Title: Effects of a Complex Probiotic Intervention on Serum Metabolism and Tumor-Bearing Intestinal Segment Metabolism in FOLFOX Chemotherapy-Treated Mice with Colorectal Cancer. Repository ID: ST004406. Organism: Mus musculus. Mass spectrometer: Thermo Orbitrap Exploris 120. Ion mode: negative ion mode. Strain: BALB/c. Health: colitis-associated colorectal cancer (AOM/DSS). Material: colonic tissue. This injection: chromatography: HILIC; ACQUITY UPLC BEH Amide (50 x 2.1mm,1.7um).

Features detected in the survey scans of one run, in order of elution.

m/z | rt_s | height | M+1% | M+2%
558.137 | 117 | 4.1e5 | - | -
620.129 | 117 | 3.9e5 | - | -
212.082 | 117 | 3.7e5 | - | -
590.305 | 117 | 3.5e5 | - | -
390.169 | 117 | 3.5e5 | - | -
189.055 | 117 | 3.4e5 | - | -
581.261 | 117 | 3.2e5 | - | -
469.104 | 117 | 3.1e5 | - | -
541.287 | 117 | 2.8e5 | - | -
494.359 | 117 | 2.6e5 | - | -
485.086 | 117 | 2.5e5 | - | -
327.027 | 117 | 1.8e5 | - | -
450.141 | 117 | 1.7e5 | - | -
904.183 | 117 | 1.3e5 | - | -
204.047 | 117 | 1.2e5 | - | -
439.094 | 117 | 1.2e5 | - | -
365.089 | 117 | 1.2e5 | - | -
368.023 | 118 | 9.2e5 | - | -
307.033 | 118 | 7.3e5 | - | -
215.139 | 118 | 7.1e5 | - | -
564.364 | 118 | 5.3e5 | - | -
273.127 | 118 | 5.1e5 | - | -
261.045 | 118 | 4.8e5 | - | -
492.344 | 118 | 3.9e5 | - | -
325.031 | 118 | 3.7e5 | - | -
636.102 | 118 | 3.5e5 | - | -
542.338 | 118 | 3.4e5 | - | -
579.244 | 118 | 2.7e5 | - | -
264.020 | 118 | 1.9e5 | - | -
507.072 | 118 | 1.9e5 | - | -
188.056 | 118 | 1.5e5 | - | -
415.305 | 118 | 1.2e5 | - | -
279.997 | 118 | 1.2e5 | - | -
516.320 | 118 | 7.9e5 | - | -
811.419 | 118 | 7.6e5 | 39 | -
564.290 | 118 | 7.5e5 | - | -
556.323 | 118 | 6.8e5 | - | -
526.313 | 118 | 6.1e5 | - | -
277.023 | 118 | 5.3e5 | - | -
988.435 | 118 | 4.8e5 | - | -
